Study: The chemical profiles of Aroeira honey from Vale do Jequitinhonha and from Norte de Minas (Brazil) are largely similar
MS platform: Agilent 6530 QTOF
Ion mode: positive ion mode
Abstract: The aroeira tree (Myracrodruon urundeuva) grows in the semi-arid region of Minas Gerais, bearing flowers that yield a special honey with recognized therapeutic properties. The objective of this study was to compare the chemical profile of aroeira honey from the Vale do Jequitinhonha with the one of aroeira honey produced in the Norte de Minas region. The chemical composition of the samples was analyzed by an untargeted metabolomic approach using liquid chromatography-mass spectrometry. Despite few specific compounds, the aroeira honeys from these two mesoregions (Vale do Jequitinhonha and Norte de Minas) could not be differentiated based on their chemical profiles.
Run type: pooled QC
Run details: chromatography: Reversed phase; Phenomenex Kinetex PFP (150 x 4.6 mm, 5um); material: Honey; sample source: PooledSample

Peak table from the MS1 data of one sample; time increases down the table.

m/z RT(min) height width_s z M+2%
371.153 10.46 2.3e3 7 - -
356.176 10.46 2.2e3 7 - -
179.061 10.46 1.5e3 4 - -
261.043 10.46 1.2e3 9 - -
123.115 10.47 5.1e3 5 - -
312.164 10.47 1.8e3 7 - -
373.147 10.47 1.8e3 8 - -
124.990 10.47 1.7e3 6 - -
211.004 10.47 1.6e3 6 - -
273.100 10.47 1.6e3 5 - -
201.124 10.47 1.4e3 9 - -
328.144 10.47 1.3e3 6 - -
184.086 10.47 1.2e3 8 - -
217.102 10.47 1.1e3 4 - -
263.126 10.48 2.2e3 5 - -
167.059 10.48 1.9e3 9 - -
287.107 10.48 1.7e3 6 - -
343.172 10.48 1.7e3 3 - -
393.108 10.48 1.6e3 6 - -
313.171 10.48 1.2e3 8 - -
197.072 10.48 2.1e3 8 - -
111.090 10.48 1.4e3 4 - -
210.120 10.48 1.3e3 5 - -
125.058 10.49 1.2e3 5 - -
289.155 10.49 1.2e3 6 - -
167.035 10.50 1.4e3 10 - -
200.060 10.51 2.2e3 11 - -
374.197 10.51 1.9e3 4 - -
200.057 10.52 2.2e3 12 - -
138.089 10.52 1.9e3 8 - -
241.943 10.52 1.9e3 16 - -
367.063 10.52 1.7e3 8 - -
179.066 10.52 1.1e3 3 - -
232.132 10.53 2.8e3 31 - -
209.152 10.53 2.5e3 5 - -
303.177 10.53 2.0e3 15 - -
112.989 10.53 1.2e3 3 - -
251.058 10.53 1.1e3 3 - -
199.062 10.53 3.3e3 6 - -
347.124 10.53 2.8e3 7 - -
355.128 10.53 2.5e3 5 - -
249.143 10.53 1.7e3 5 - -
125.095 10.53 1.6e3 7 - -
279.158 10.53 1.3e3 20 - -
318.159 10.53 1.1e3 11 - -
311.103 10.54 3.0e3 5 - -
179.141 10.54 2.7e3 36 - -
349.127 10.54 2.6e3 4 - -
335.099 10.54 2.1e3 5 - -
261.123 10.54 1.6e3 19 - -
487.214 10.54 1.6e3 4 - -
114.091 10.54 1.5e3 12 - -
197.049 10.55 3.0e3 7 - -
345.153 10.55 1.2e3 6 - -
249.109 10.55 1.1e3 6 - -
311.137 10.55 1.1e3 3 - -
477.202 10.56 4.3e3 5 1 -
323.140 10.56 1.8e3 5 - -
241.141 10.56 1.4e3 6 - -
427.149 10.56 1.3e3 7 - -
178.086 10.56 1.2e3 6 - -
134.892 10.56 1.1e3 13 - -
111.043 10.57 3.6e3 5 - -
194.083 10.57 1.6e3 4 - -
112.954 10.57 1.4e3 22 - -
127.072 10.58 1.5e3 6 - -
133.064 10.58 1.4e3 12 - -
301.059 10.58 1.1e3 4 - -
244.940 10.59 1.9e3 60 - -
110.062 10.59 1.2e3 3 - -
333.152 10.59 2.1e3 5 - -
263.124 10.59 2.0e3 3 - -
325.269 10.59 1.1e3 9 - -
347.120 10.60 3.7e3 5 - -
281.092 10.60 1.8e3 5 - -
401.157 10.60 1.5e3 6 - -
369.147 10.60 1.1e3 5 - -
339.132 10.61 4.0e3 5 - -
279.154 10.61 1.2e3 5 - -
151.075 10.61 1.1e3 6 - -
254.080 10.62 2.7e3 4 - -
133.099 10.62 2.1e3 5 - -
177.020 10.62 1.9e3 5 - -
340.163 10.62 1.8e3 4 - -
356.100 10.62 1.7e3 3 - -
371.164 10.62 1.6e3 9 - -
193.121 10.62 1.4e3 5 - -
340.129 10.62 1.2e3 5 - -
111.088 10.62 1.1e3 11 - -
280.098 10.62 1.1e3 3 - -
109.064 10.63 4.9e3 5 - -
251.124 10.63 4.7e3 4 1 -
355.101 10.63 4.1e3 5 - -
189.051 10.63 2.5e3 5 - -
150.061 10.63 1.8e3 5 - -
363.120 10.63 1.6e3 8 - -
186.043 10.63 1.6e3 2 - -
460.272 10.63 1.5e3 5 - -
407.056 10.63 1.4e3 3 - -
256.965 10.63 1.4e3 4 - -
366.118 10.63 1.1e3 6 - -
109.027 10.64 3.5e3 6 - -
235.043 10.64 3.1e3 4 - -
495.182 10.64 2.3e3 4 - -
169.120 10.64 1.9e3 5 - -
401.111 10.64 1.7e3 9 - -
371.080 10.64 1.7e3 3 - -
225.014 10.64 1.5e3 4 - -
110.068 10.64 1.3e3 16 - -
417.086 10.64 1.2e3 2 - -
240.992 10.64 1.2e3 5 - -
391.077 10.64 1.1e3 2 - -
349.099 10.64 2.9e3 10 1 -
371.123 10.64 2.2e3 4 - -
353.303 10.64 1.2e3 23 - -
347.117 10.65 3.4e3 7 - -
517.226 10.65 2.0e3 7 - -
367.067 10.65 1.5e3 3 - -
303.141 10.65 1.4e3 18 - -
216.121 10.65 1.1e3 8 - -
121.027 10.66 2.7e3 16 - -
329.171 10.66 2.5e3 24 - -
118.916 10.66 2.4e3 32 - -
345.150 10.67 2.5e3 7 1 -
547.197 10.67 1.9e3 21 - -
327.142 10.67 1.6e3 5 - -
151.110 10.67 1.5e3 13 - -
214.058 10.67 1.2e3 4 - -
345.154 10.68 2.9e3 8 1 -
315.150 10.68 1.9e3 5 - -
243.121 10.68 1.3e3 8 - -
353.159 10.68 1.2e3 6 - -
136.111 10.68 1.1e3 5 - -
105.032 10.68 1.1e3 5 - -
455.180 10.69 4.0e3 6 1 -
356.174 10.69 1.7e3 13 - -
245.075 10.69 1.5e3 11 - -
365.103 10.69 1.3e3 11 - -
273.181 10.69 1.1e3 8 - -
263.088 10.70 1.7e3 7 - -
210.121 10.70 1.5e3 3 - -
118.085 10.70 2.9e3 50 - -
383.123 10.70 2.7e3 4 - -
135.078 10.70 2.4e3 7 - -
379.096 10.70 1.5e3 3 - -
201.122 10.70 1.5e3 32 - -
293.134 10.70 1.3e3 9 - -
564.355 10.70 1.3e3 4 - -
107.047 10.70 1.3e3 6 - -
109.012 10.70 1.2e3 3 - -
108.055 10.70 1.1e3 5 - -
303.014 10.70 1.1e3 4 - -
331.109 10.70 1.1e3 7 - -
255.081 10.70 1.1e3 9 - -
219.059 10.71 4.4e3 4 - -
369.145 10.71 4.1e3 4 - -
265.053 10.71 3.6e3 5 - -
134.069 10.71 2.4e3 4 - -
119.047 10.71 2.1e3 4 - -
453.084 10.71 1.8e3 4 - -
401.161 10.71 1.5e3 8 - -
292.985 10.71 1.3e3 4 - -
268.112 10.71 1.2e3 18 - -
221.008 10.71 1.2e3 3 - -
333.004 10.71 1.2e3 3 - -
627.177 10.71 1.1e3 2 - -
297.003 10.71 1.1e3 4 - -
223.003 10.72 4.4e3 4 - -
281.033 10.72 4.4e3 5 - -
179.068 10.72 2.9e3 5 - -
161.059 10.72 2.7e3 7 - -
220.096 10.72 2.1e3 4 - -
103.053 10.72 1.3e3 8 - -
547.332 10.72 1.3e3 3 - -
190.048 10.72 1.2e3 5 - -
118.039 10.72 1.2e3 5 - -
447.072 10.72 1.1e3 3 - -
174.089 10.72 1.1e3 5 - -
239.049 10.72 1.1e3 4 - -
351.133 10.72 1.1e3 8 - -
207.029 10.73 4.5e3 6 - -
151.073 10.73 4.5e3 4 - -
105.068 10.73 3.2e3 17 - -
409.183 10.73 2.0e3 6 - -
211.026 10.73 1.2e3 6 - -
341.265 10.73 1.2e3 17 - -
943.991 10.73 1.2e3 9 - -
251.001 10.73 1.1e3 4 - -
256.108 10.73 1.1e3 5 - -
165.053 10.74 2.8e3 9 - -
281.089 10.74 1.4e3 5 - -
441.296 10.74 1.2e3 48 - -
350.110 10.74 1.2e3 4 - -
339.136 10.75 1.5e3 5 - -
449.788 10.75 1.4e3 8 - -
114.090 10.75 1.1e3 14 - -
158.058 10.75 3.7e3 4 - -
189.062 10.75 2.0e3 5 - -
223.092 10.75 1.4e3 11 - -
256.105 10.75 1.2e3 4 - -
214.015 10.75 1.1e3 4 - -
349.175 10.75 1.1e3 3 - -
315.133 10.76 4.5e3 7 - -
176.069 10.76 3.3e3 3 - -
353.153 10.76 1.4e3 5 - -
280.096 10.76 1.2e3 3 - -
309.130 10.76 1.2e3 5 - -
120.042 10.76 1.1e3 2 - -
260.020 10.76 1.1e3 4 - -
118.063 10.77 4.0e3 4 - -
265.023 10.77 1.1e3 8 - -
363.132 10.78 4.4e3 4 - -
285.123 10.78 2.8e3 20 - -
137.094 10.78 2.7e3 14 - -
333.153 10.78 2.3e3 5 - -
373.181 10.78 1.7e3 6 - -
239.086 10.78 1.7e3 17 - -
353.299 10.78 1.1e3 5 - -
371.125 10.79 1.9e3 5 - -
247.092 10.79 1.6e3 5 - -
179.104 10.79 1.4e3 6 - -
265.102 10.80 2.1e3 15 - -
449.789 10.80 1.5e3 22 - -
363.170 10.80 1.5e3 6 - -
515.151 10.80 1.3e3 11 - -
349.183 10.80 1.1e3 11 - -
150.089 10.81 3.4e3 4 - -
371.164 10.81 2.5e3 9 - -
123.116 10.81 1.2e3 5 - -
124.989 10.81 1.1e3 27 - -
170.994 10.81 1.1e3 11 - -
111.080 10.82 3.2e3 6 - -
144.100 10.82 1.5e3 10 - -
117.108 10.82 1.2e3 13 - -
145.100 10.82 1.1e3 8 - -
177.125 10.83 3.1e3 4 - -
159.115 10.83 1.4e3 4 - -
181.120 10.83 1.3e3 4 - -
307.084 10.84 2.7e3 5 - -
135.115 10.84 2.6e3 4 - -
139.073 10.84 2.2e3 5 - -
119.084 10.84 1.7e3 13 - -
308.086 10.84 1.3e3 11 - -
225.109 10.84 1.2e3 5 - -
401.110 10.84 1.2e3 3 - -
163.111 10.85 2.7e3 5 - -
187.109 10.85 2.0e3 4 - -
277.097 10.85 1.8e3 6 - -
271.112 10.85 1.8e3 4 - -
195.136 10.85 1.3e3 6 - -
267.111 10.86 4.9e3 24 - -
333.149 10.86 2.5e3 3 - -
149.054 10.86 2.1e3 6 - -
145.074 10.86 1.8e3 13 - -
167.103 10.86 1.5e3 14 - -
201.119 10.86 1.1e3 7 - -
331.144 10.86 1.2e3 3 - -
122.068 10.86 1.2e3 6 - -
114.088 10.87 1.1e3 3 - -
365.117 10.88 4.2e3 4 1 -
352.211 10.88 3.2e3 5 1 -
401.114 10.88 1.7e3 9 - -
275.140 10.88 1.3e3 6 - -
195.098 10.89 2.0e3 7 - -
161.057 10.89 1.4e3 7 - -
175.004 10.90 3.0e3 4 - -
409.179 10.90 2.5e3 23 - -
381.144 10.90 2.2e3 18 - -
315.153 10.90 1.4e3 5 - -
136.110 10.90 1.3e3 17 - -
241.102 10.91 2.2e3 5 - -
399.145 10.91 1.5e3 3 - -
440.186 10.91 1.5e3 4 - -
407.129 10.91 1.4e3 11 - -
200.055 10.91 1.1e3 4 - -
261.118 10.91 1.1e3 4 - -
439.184 10.91 2.6e3 5 - -
372.216 10.91 2.1e3 8 - -
253.103 10.91 1.9e3 6 - -
241.135 10.91 1.1e3 5 - -
363.166 10.92 1.7e3 8 - -
112.990 10.92 1.7e3 5 - -
241.105 10.92 1.4e3 6 - -
131.083 10.92 1.2e3 13 - -
279.160 10.92 1.1e3 5 - -
251.058 10.92 1.1e3 5 - -
347.202 10.93 3.3e3 15 1 -
257.067 10.93 1.3e3 6 - -
357.187 10.93 1.2e3 7 - -
369.148 10.94 2.4e3 6 - -
309.128 10.94 1.8e3 9 - -
297.241 10.94 1.4e3 4 - -
401.173 10.94 1.2e3 6 - -
327.143 10.95 2.5e3 6 - -
329.166 10.95 1.6e3 12 - -
217.046 10.95 1.5e3 10 - -
141.956 10.95 1.5e3 6 - -
608.382 10.95 1.3e3 3 - -
360.110 10.95 1.3e3 4 - -
161.060 10.95 1.1e3 6 - -
613.339 10.96 4.3e3 5 1 -
284.125 10.96 4.1e3 4 - -
238.121 10.96 3.7e3 5 - -
318.164 10.96 2.6e3 4 - -
281.069 10.96 1.4e3 3 - -
315.157 10.96 1.4e3 5 - -
167.106 10.96 1.4e3 6 - -
273.100 10.96 1.2e3 5 - -
261.128 10.96 1.1e3 14 - -
221.114 10.96 1.1e3 6 - -
427.099 10.97 2.9e3 19 - -
245.114 10.97 2.2e3 3 - -
149.057 10.97 1.9e3 13 - -
193.048 10.97 1.8e3 6 - -
326.145 10.97 1.5e3 6 - -
233.117 10.97 1.4e3 3 - -
109.068 10.97 1.3e3 7 - -
283.111 10.97 1.3e3 7 - -
363.107 10.97 1.3e3 6 - -
253.100 10.97 1.1e3 6 - -
203.103 10.97 1.6e3 4 - -
326.149 10.97 1.4e3 5 - -
373.181 10.97 1.2e3 8 - -
377.040 10.97 1.2e3 4 - -
325.103 10.98 3.3e3 4 - -
365.099 10.98 3.0e3 3 - -
333.155 10.98 2.9e3 8 1 -
376.082 10.98 2.1e3 4 - -
344.134 10.98 2.1e3 4 - -
239.124 10.98 1.5e3 8 - -
389.149 10.98 1.5e3 4 - -
409.089 10.98 1.3e3 15 - -
163.071 10.98 1.2e3 4 - -
256.106 10.99 2.4e3 3 - -
293.127 10.99 2.3e3 5 - -
360.177 10.99 1.6e3 4 - -
219.097 10.99 1.5e3 3 - -
179.104 10.99 1.1e3 10 - -
144.042 11.00 2.2e3 11 - -
151.073 11.00 1.2e3 12 - -
189.126 11.01 1.6e3 6 - -
241.068 11.01 1.6e3 6 - -
405.168 11.01 1.1e3 2 - -
475.324 11.01 1.1e3 4 - -
187.084 11.02 2.3e3 6 - -
371.165 11.02 2.1e3 13 - -
149.093 11.02 1.4e3 16 - -
137.963 11.02 1.2e3 28 - -
279.115 11.02 1.1e3 11 - -
321.129 11.02 4.1e3 5 - -
243.121 11.02 1.9e3 6 - -
281.137 11.02 1.5e3 7 - -
207.137 11.02 1.5e3 5 - -
112.954 11.02 1.4e3 40 - -
147.114 11.02 1.2e3 5 - -
188.071 11.02 1.1e3 4 - -
139.110 11.03 2.9e3 5 1 -
126.966 11.03 1.2e3 13 - -
348.085 11.03 1.1e3 6 - -
147.078 11.04 2.6e3 10 - -
408.154 11.04 1.1e3 3 - -
409.084 11.05 1.4e3 6 - -
327.135 11.05 1.3e3 4 - -
275.115 11.05 1.3e3 5 - -
179.067 11.05 1.2e3 11 - -
111.087 11.05 1.2e3 10 - -
299.108 11.05 1.2e3 13 - -
150.025 11.06 4.3e3 5 - -
203.048 11.06 3.6e3 4 - -
227.115 11.06 3.0e3 4 - -
329.170 11.06 2.4e3 2 - -
297.238 11.06 2.2e3 7 - -
159.080 11.06 1.6e3 14 - -
279.155 11.06 1.6e3 7 - -
225.146 11.06 1.1e3 4 - -
245.090 11.07 5.0e3 4 - -
323.138 11.07 3.9e3 5 - -
315.154 11.07 2.3e3 4 - -
261.043 11.07 1.3e3 5 - -
249.040 11.07 1.2e3 6 - -
111.981 11.07 1.1e3 5 - -
227.118 11.07 3.4e3 5 - -
149.054 11.07 2.3e3 5 - -
129.067 11.07 1.9e3 7 - -
397.139 11.08 4.6e3 4 1 -
287.051 11.08 1.5e3 5 - -
307.108 11.08 1.5e3 9 - -
283.117 11.08 1.2e3 4 - -
407.126 11.09 1.4e3 8 - -
348.089 11.09 1.2e3 6 - -
130.064 11.09 1.2e3 11 - -
365.112 11.10 3.4e3 2 1 -
329.162 11.10 2.1e3 7 - -
401.116 11.10 1.8e3 7 - -
109.074 11.10 1.4e3 7 - -
388.159 11.10 1.3e3 7 - -
336.167 11.10 1.2e3 4 - -
345.152 11.11 3.8e3 6 1 -
121.063 11.11 2.9e3 9 - -
387.096 11.11 2.8e3 5 1 -
